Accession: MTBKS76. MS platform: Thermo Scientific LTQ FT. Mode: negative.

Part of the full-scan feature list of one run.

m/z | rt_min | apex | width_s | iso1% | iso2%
1131.676 | 36.73 | 1.6e3 | 19 | - | -
763.286 | 36.73 | 1.4e3 | 15 | - | -
1101.688 | 36.73 | 1.3e3 | 22 | - | -
1215.684 | 36.73 | 1.2e3 | 12 | - | -
1134.492 | 36.76 | 1.0e4 | 12 | 51 | -
1160.493 | 36.76 | 6.0e3 | 12 | 59 | 31
1093.520 | 36.76 | 5.5e3 | 9 | 62 | -
1098.513 | 36.76 | 4.3e3 | 9 | 81 | -
1176.459 | 36.76 | 4.0e3 | 12 | 68 | -
1280.499 | 36.76 | 3.2e3 | 9 | - | -
1118.541 | 36.76 | 3.0e3 | 8 | - | -
1106.549 | 36.76 | 1.7e3 | 14 | - | -
1318.488 | 36.79 | 9.5e3 | 9 | 61 | 71
1379.641 | 36.79 | 8.5e3 | 14 | 73 | 42
1274.479 | 36.79 | 4.0e3 | 10 | 46 | -
1076.609 | 36.79 | 3.5e3 | 14 | - | -
698.246 | 36.79 | 2.6e3 | 17 | - | -
1076.644 | 36.79 | 2.3e3 | 12 | - | -
1178.436 | 36.79 | 2.1e3 | 9 | - | -
1129.572 | 36.82 | 4.2e3 | 9 | - | -
1259.597 | 36.82 | 2.4e3 | 13 | - | -
1321.657 | 36.82 | 2.3e3 | 71 | 88 | -
867.298 | 36.82 | 1.3e3 | 56 | - | -
160.957 | 36.88 | 7.7e3 | 57 | - | -
207.060 | 36.88 | 6.7e3 | 569 | - | -
791.280 | 36.88 | 1.5e3 | 20 | - | -
1439.659 | 36.91 | 5.0e3 | 11 | 92 | -
162.954 | 36.91 | 4.9e3 | 143 | - | -
1178.572 | 36.91 | 2.2e3 | 7 | - | -
225.062 | 36.91 | 1.7e3 | 49 | - | -
1166.565 | 36.91 | 1.7e3 | 11 | - | -
1136.368 | 36.91 | 1.2e3 | 9 | - | -
1135.540 | 36.91 | 1.2e3 | 9 | - | -
1170.476 | 36.94 | 9.6e3 | 11 | 59 | -
1378.510 | 36.94 | 9.6e3 | 11 | 65 | 94
1220.516 | 36.94 | 7.5e3 | 9 | 67 | 34
1180.579 | 36.94 | 7.1e3 | 13 | 50 | -
1236.483 | 36.94 | 4.6e3 | 13 | - | -
1188.519 | 36.94 | 4.2e3 | 9 | - | -
1158.535 | 36.94 | 4.0e3 | 11 | 46 | -
1334.505 | 36.94 | 3.4e3 | 11 | - | -
1153.544 | 36.94 | 3.3e3 | 15 | 71 | -
1183.541 | 36.94 | 2.1e3 | 9 | - | -
1198.474 | 36.94 | 2.0e3 | 11 | - | -
1240.461 | 36.94 | 1.7e3 | 11 | - | -
1136.337 | 36.94 | 1.0e3 | 15 | - | -
660.041 | 36.94 | 8.3e2 | 23 | - | -
1210.594 | 36.96 | 2.9e3 | 25 | 38 | -
1320.661 | 37.00 | 2.1e3 | 71 | - | -
180.973 | 37.03 | 1.5e3 | 45 | - | -
777.321 | 37.07 | 4.9e3 | 22 | 37 | -
1359.651 | 37.10 | 3.1e3 | 11 | - | -
725.326 | 37.15 | 4.5e3 | 12 | 59 | -
1192.522 | 37.15 | 2.9e3 | 12 | 46 | -
1125.548 | 37.15 | 1.5e3 | 12 | - | -
1051.291 | 37.15 | 1.5e3 | 31 | - | -
719.196 | 37.15 | 1.4e3 | 24 | - | -
1215.684 | 37.15 | 1.4e3 | 31 | - | -
248.961 | 37.15 | 1.3e3 | 39 | - | -
739.340 | 37.15 | 1.1e3 | 19 | - | -
1265.993 | 37.15 | 8.8e2 | 29 | - | -
1098.529 | 37.18 | 9.5e3 | 12 | 65 | 43
1244.536 | 37.18 | 7.4e3 | 12 | 52 | 21
636.268 | 37.18 | 7.0e3 | 14 | 32 | -
1144.478 | 37.18 | 5.1e3 | 9 | - | -
1166.519 | 37.18 | 4.4e3 | 12 | 49 | 56
1238.519 | 37.18 | 4.3e3 | 12 | 59 | -
1142.481 | 37.18 | 4.0e3 | 12 | 57 | -
1350.512 | 37.18 | 3.5e3 | 12 | 53 | 81
1411.668 | 37.18 | 3.0e3 | 12 | 62 | -
1152.586 | 37.18 | 2.4e3 | 9 | - | -
1160.526 | 37.18 | 1.7e3 | 14 | - | -
555.231 | 37.18 | 1.3e3 | 9 | - | -
647.293 | 37.18 | 1.3e3 | 14 | - | -
1208.488 | 37.18 | 1.2e3 | 13 | - | -
546.049 | 37.22 | 1.0e3 | 31 | - | -
356.934 | 37.26 | 2.5e3 | 49 | - | -
350.099 | 37.26 | 1.6e3 | 41 | - | -
878.339 | 37.26 | 1.2e3 | 31 | - | -
444.091 | 37.30 | 1.9e3 | 37 | - | -
464.908 | 37.30 | 1.8e3 | 31 | - | -
962.503 | 37.30 | 8.0e2 | 27 | - | -
535.277 | 37.34 | 2.1e3 | 10 | - | -
622.252 | 37.34 | 1.2e3 | 10 | - | -
1042.647 | 37.34 | 9.3e2 | 31 | - | -
469.230 | 37.39 | 2.2e3 | 7 | - | -
571.073 | 37.39 | 1.4e3 | 36 | - | -
422.925 | 37.39 | 1.3e3 | 12 | - | -
1181.610 | 37.39 | 1.1e3 | 24 | - | -
219.966 | 37.43 | 2.6e3 | 60 | - | -
658.042 | 37.43 | 1.2e3 | 20 | - | -
1100.689 | 37.47 | 2.5e3 | 22 | 46 | -
753.227 | 37.47 | 2.0e3 | 15 | - | -
1046.523 | 37.47 | 1.5e3 | 12 | - | -
418.905 | 37.47 | 1.4e3 | 34 | - | -
1227.611 | 37.47 | 1.4e3 | 22 | - | -
278.918 | 37.47 | 9.9e2 | 36 | - | -
448.117 | 37.47 | 9.7e2 | 17 | - | -
552.066 | 37.47 | 9.0e2 | 17 | - | -
1106.543 | 37.51 | 2.5e3 | 12 | 50 | -
